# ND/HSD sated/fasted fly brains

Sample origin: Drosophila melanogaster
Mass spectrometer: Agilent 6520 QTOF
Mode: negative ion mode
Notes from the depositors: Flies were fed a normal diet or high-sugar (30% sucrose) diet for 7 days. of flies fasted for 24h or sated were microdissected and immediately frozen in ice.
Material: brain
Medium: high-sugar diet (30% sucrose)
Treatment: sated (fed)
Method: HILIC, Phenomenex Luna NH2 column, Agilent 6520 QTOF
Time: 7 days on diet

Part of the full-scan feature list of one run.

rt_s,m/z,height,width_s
1278,141.016,8.0e2,55
1279,137.026,7.3e2,20
1279,174.056,7.2e2,19
1280,176.933,1.5e3,12
1280,638.783,8.3e2,16
1280,254.957,8.0e2,24
1281,439.875,1.0e3,44
1281,1002.929,9.2e2,8
1282,275.018,2.0e3,9
1282,364.889,1.1e3,42
1282,212.912,9.2e2,22
1282,287.912,7.8e2,19
1282,171.138,7.8e2,14
1283,536.810,1.1e3,18
1283,354.854,1.0e3,65
1283,311.904,8.3e2,8
1283,285.046,8.0e2,37
1284,458.829,9.9e2,66
1285,533.818,1.0e3,9
1285,413.870,8.2e2,6
1285,408.872,6.9e2,15
1285,477.836,6.4e2,11
1286,253.022,7.2e2,19
1286,366.889,6.4e2,12
1287,350.860,8.1e2,6
1287,455.834,7.4e2,28
1287,553.823,6.4e2,12
1288,578.816,1.7e3,67
1289,152.932,9.0e2,54
1291,311.901,9.0e2,6
1292,318.884,1.3e3,10
1292,353.858,8.1e2,42
1293,214.917,1.4e3,7
1293,371.867,9.9e2,40
1293,662.154,6.4e2,13
1294,386.985,8.8e2,18
1295,198.955,1.2e3,33
1295,196.905,1.1e3,9
1297,508.948,1.5e3,14
1297,161.020,7.4e2,10
1297,374.970,7.1e2,8
1298,111.009,1.8e3,15
1298,302.011,1.1e3,6
1299,199.044,1.9e3,13
1299,90.019,1.3e3,13
1299,431.113,1.0e3,14
1300,455.970,1.8e3,21
1300,152.046,1.5e3,14
1300,450.949,1.4e3,17
1300,150.938,1.3e3,43
1301,373.972,1.3e3,15
1301,176.929,1.2e3,7
1301,374.966,8.3e2,10
1301,248.972,7.9e2,38
1301,71.034,6.7e2,18
1302,89.043,1.2e3,14
1302,386.988,8.2e2,11
1302,416.101,8.2e2,17
1302,293.996,8.1e2,14
1302,411.072,7.3e2,11
1303,371.973,1.3e3,14
1303,186.987,1.0e3,8
1303,586.930,7.6e2,13
1304,129.020,9.1e2,17
1304,125.026,7.7e2,13
1304,740.188,6.9e2,10
1305,254.959,1.1e3,13
1305,612.923,7.9e2,21
1306,212.913,1.1e3,20
1307,638.778,6.5e2,13
1308,257.925,2.0e3,83
1308,176.933,1.3e3,8
1310,176.045,1.1e3,31
1310,354.851,9.0e2,10
1312,184.986,1.7e3,17
1312,536.803,1.5e3,15
1312,275.884,6.8e2,8
1313,270.930,9.9e2,18
1313,413.875,7.2e2,14
1313,208.069,7.0e2,10
1314,176.977,9.2e2,8
1314,188.902,7.8e2,19
1315,330.847,7.2e2,16
1315,417.092,7.1e2,8
1315,175.955,6.6e2,23
1316,343.996,9.1e2,9
1316,329.029,7.8e2,14
1317,165.135,1.2e3,93
1317,233.043,8.4e2,8
1318,254.905,1.3e3,6
1318,371.870,8.0e2,19
1318,431.835,6.9e2,29
1319,196.907,1.6e3,21
1319,115.078,6.6e2,24
1320,596.806,7.6e2,9
1321,176.979,9.6e2,21
1322,314.897,1.0e3,9
1322,379.909,6.8e2,16
1323,194.903,1.7e3,4
1324,134.973,1.3e3,63
1324,354.856,9.9e2,19
1324,499.844,8.8e2,26
1324,435.088,7.0e2,14
1324,171.138,6.7e2,24
1325,490.800,1.1e3,40
1328,461.875,7.6e2,11
1329,497.900,1.2e3,10
1329,402.909,1.1e3,13
1329,557.862,9.0e2,15
1329,383.901,8.5e2,9
1329,235.918,7.9e2,30
1330,441.872,1.1e3,44
1330,419.920,9.0e2,13
1330,276.878,8.3e2,24
1330,403.908,8.0e2,10
1331,287.912,1.0e3,33
1331,354.859,8.5e2,6
1332,353.857,9.3e2,29
1332,167.024,8.1e2,44
1332,177.042,6.8e2,20
1334,416.872,1.0e3,23
1335,176.044,9.0e2,13
1336,143.106,7.8e2,8
1337,372.970,1.0e3,19
1337,174.057,8.4e2,15
1338,150.938,1.7e3,116
1338,301.011,9.7e2,18
1338,350.857,7.2e2,9
1339,186.977,1.1e3,25
1339,208.068,8.3e2,10
1339,596.816,7.8e2,23
1339,478.840,6.4e2,20
1340,253.019,7.4e2,19
1341,176.931,1.6e3,32
1341,196.905,1.3e3,10
1341,519.849,1.3e3,39
1341,141.017,8.9e2,41
1342,579.816,1.4e3,40
1342,413.825,1.1e3,11
1342,295.882,7.6e2,9
1342,682.793,7.1e2,12
1342,655.788,7.1e2,5
1344,254.907,1.4e3,32
1344,186.981,9.8e2,10
1344,984.000,6.5e2,59
1345,416.870,1.1e3,20
1345,657.792,1.0e3,46
1346,372.969,1.0e3,38
1346,143.108,8.8e2,39
1346,329.034,7.7e2,14
1346,967.999,7.0e2,69
1347,380.904,1.4e3,78
1347,1000.925,1.2e3,45
1347,176.977,8.2e2,8
1347,175.953,6.7e2,32
1348,191.018,1.5e3,11
1348,254.950,8.0e2,8
1348,431.831,7.8e2,16
1350,276.931,8.3e2,52
1350,276.878,7.6e2,10
1351,639.783,6.9e2,57
1353,306.075,1.1e3,70
1353,553.817,1.0e3,59
1353,340.890,6.3e2,11
1354,121.130,1.2e3,58
1354,176.982,8.4e2,7
1355,456.965,1.1e3,20
1355,236.912,9.4e2,15
1357,499.840,1.0e3,28
1357,516.801,7.1e2,10
1358,176.933,1.5e3,15
1358,314.890,1.1e3,36
1358,436.062,7.0e2,11
1358,373.859,6.5e2,21
1359,252.924,1.7e3,30
1359,301.015,9.9e2,10
1359,550.768,9.7e2,65
1359,186.982,9.0e2,8
1360,463.022,1.5e3,10
1360,501.839,9.9e2,35
1360,630.789,7.7e2,29
1360,350.854,7.6e2,50
1360,596.995,6.5e2,10
1361,330.903,1.8e3,34
1361,353.858,1.4e3,46
1361,390.866,1.3e3,82
1361,374.859,1.2e3,6
1361,255.234,1.1e3,11
1361,448.002,8.3e2,13
1361,463.976,8.0e2,11
1361,478.833,7.3e2,10
1361,716.758,7.0e2,15
1362,519.019,1.6e3,9
1362,390.862,1.2e3,11
1362,291.085,8.9e2,13
1362,478.994,8.8e2,15
1362,285.046,7.7e2,43
1362,431.832,7.3e2,27
1362,708.774,6.9e2,56
1363,503.999,1.3e3,10
1363,176.977,9.6e2,11
1363,152.932,8.0e2,11
1363,400.856,7.4e2,10
1363,356.847,6.9e2,26
1364,313.900,7.5e2,47
1364,329.028,6.3e2,10
1365,880.030,1.1e3,7
1365,254.956,9.6e2,29
1366,186.977,1.1e3,9
1366,94.981,9.5e2,30
1366,357.881,7.1e2,17
1367,259.921,2.0e3,68
1367,318.888,1.8e3,84
1368,442.868,1.1e3,55
1368,519.028,1.0e3,8
1368,275.883,6.9e2,7
1368,735.768,6.4e2,56
1369,254.908,1.5e3,7
1369,216.913,7.3e2,14
1369,330.844,7.1e2,11
1370,212.913,1.8e3,79
1370,255.093,1.0e3,24
1370,595.783,9.9e2,15
1370,138.979,6.4e2,10
1371,330.906,1.6e3,34
1371,432.830,1.1e3,47
1371,413.873,1.1e3,16
1371,276.876,1.0e3,6
1371,199.170,6.5e2,11
1371,630.798,6.3e2,24
1373,358.879,1.4e3,61
1373,996.010,1.3e3,153
1373,622.822,9.0e2,33
1374,595.014,1.6e3,17
1374,381.904,6.8e2,50
1374,392.860,6.3e2,22
1375,344.074,1.4e3,14
1375,364.888,1.2e3,50
1375,313.901,8.5e2,9
1377,299.082,8.7e2,22
1377,379.908,8.5e2,39
1377,382.903,7.0e2,7
1377,141.016,6.6e2,31
1378,176.930,1.8e3,30
1378,516.799,6.7e2,5
1379,255.232,1.1e3,60
1379,152.933,1.0e3,58
1379,622.815,9.4e2,9
1379,134.973,9.2e2,7
1379,491.801,7.9e2,133
1379,478.831,6.9e2,11
1379,271.877,6.3e2,13
1380,700.797,9.0e2,39
1380,295.887,6.8e2,15
1380,296.879,6.8e2,20
1381,196.907,1.8e3,17
1382,330.900,1.4e3,12
1382,374.852,1.4e3,6
1382,339.897,1.1e3,27
1382,639.782,1.0e3,72
1382,344.070,9.9e2,6
1382,168.964,8.3e2,61
1382,956.965,7.9e2,7
1382,276.881,7.2e2,32
1383,174.056,7.1e2,19
1383,761.775,7.0e2,5
1383,291.086,6.8e2,28
1384,176.045,1.4e3,31
1385,285.048,9.1e2,12
1385,681.792,7.9e2,70
1386,272.879,1.7e3,22
1386,358.880,1.4e3,35
1386,456.966,8.5e2,31
1386,478.838,6.5e2,14
1387,167.025,6.3e2,25
1388,343.995,2.0e3,65
1388,691.976,1.1e3,86
1388,235.920,7.5e2,20
1388,698.753,6.6e2,15
1388,699.796,6.5e2,21
1389,700.793,7.1e2,6
1389,152.931,7.0e2,5
1390,272.882,1.8e3,65
1390,114.929,1.2e3,8
1390,313.897,8.1e2,22
1390,372.970,7.1e2,20
1391,196.905,1.6e3,7
1391,459.831,8.1e2,72
1392,252.923,1.6e3,28
1392,658.790,8.8e2,66
1392,301.014,8.3e2,39
1392,392.856,7.6e2,12
1392,356.850,7.0e2,13
1393,208.068,1.3e3,10
1393,431.835,8.5e2,56
1393,838.736,6.4e2,10
1394,596.809,1.3e3,63
1394,332.889,7.9e2,11
1394,408.876,6.6e2,22
1394,337.066,6.5e2,10
1397,622.817,9.9e2,5
1397,209.935,9.1e2,8
1397,141.017,7.3e2,22
1398,533.812,1.8e3,89
1398,98.953,1.2e3,138
1398,276.880,8.7e2,5
1398,621.822,6.7e2,54
1399,374.854,1.3e3,112
1399,372.964,7.1e2,7
1400,272.878,1.3e3,6
1400,287.912,9.0e2,47
1400,345.005,8.7e2,10
1401,308.504,1.2e3,7
1401,198.953,1.1e3,42
1401,254.956,1.1e3,7
1401,134.971,1.1e3,8
1401,366.885,6.4e2,14
1403,462.066,1.9e3,15
1403,339.893,1.3e3,10
1403,399.862,1.2e3,84
1403,330.847,9.9e2,19
1403,208.069,8.4e2,40
1403,235.919,6.5e2,13
1403,165.134,6.4e2,12
1404,308.508,1.7e3,8
1404,537.806,9.3e2,79
1404,296.881,7.2e2,7
1404,309.005,6.4e2,14
1405,595.800,7.8e2,5
1406,168.964,6.4e2,11
1407,165.135,7.1e2,149
1409,413.821,1.3e3,7
1409,311.905,1.3e3,8
1409,501.834,9.4e2,9
1409,700.797,7.6e2,23
1409,392.859,6.6e2,12
1410,442.872,9.2e2,10
1410,283.262,7.7e2,14
1410,761.770,6.7e2,19
1411,275.880,9.2e2,49
1412,253.019,9.3e2,55
1412,762.767,6.4e2,30
1413,551.816,7.2e2,9
1414,354.852,1.2e3,14
1415,114.926,1.5e3,208
1415,596.817,1.3e3,7
1415,186.977,1.2e3,7
1415,492.798,7.7e2,9
1416,373.859,7.3e2,14
1416,597.812,6.6e2,16
1416,167.024,6.4e2,34
1417,176.932,1.7e3,24
1418,134.974,1.2e3,18
1418,700.799,1.0e3,29
1418,59.015,8.4e2,22
1419,630.797,7.6e2,18
1420,211.918,7.5e2,11
1421,186.974,1.5e3,13
1422,212.914,1.4e3,53
1422,358.878,1.3e3,8
1422,191.018,6.8e2,32
1422,168.963,6.5e2,15
1423,252.924,1.7e3,91
1423,413.824,1.3e3,6
1423,176.045,1.2e3,125
1423,176.976,9.6e2,11
1423,390.867,9.0e2,8
1424,372.863,1.9e3,198
1424,150.938,1.9e3,61
1424,314.894,1.2e3,17
1424,630.789,7.1e2,9
1425,196.905,1.6e3,8
1425,354.855,1.4e3,34
1425,353.859,1.4e3,57
1425,121.130,8.0e2,112
1426,329.032,6.5e2,11
1427,612.784,1.6e3,134
1427,313.900,9.5e2,37
1427,295.887,7.7e2,15
1428,198.954,1.2e3,16
1428,544.849,6.3e2,7
1429,399.866,1.1e3,8
1429,332.883,1.1e3,8
1429,134.972,1.0e3,74
1429,233.042,9.7e2,6
1429,270.930,9.3e2,8
1429,492.796,6.7e2,7
1429,699.791,6.6e2,48
1429,392.857,6.5e2,11
1430,560.806,1.2e3,83
1430,348.854,7.5e2,23
1431,596.818,1.5e3,15
1431,554.815,1.0e3,94
1432,442.015,1.2e3,13
1432,254.956,8.9e2,8
1432,357.884,6.9e2,25
1432,435.085,6.6e2,27
1433,317.889,6.8e2,25
1433,248.971,6.7e2,46
1434,358.882,1.5e3,19
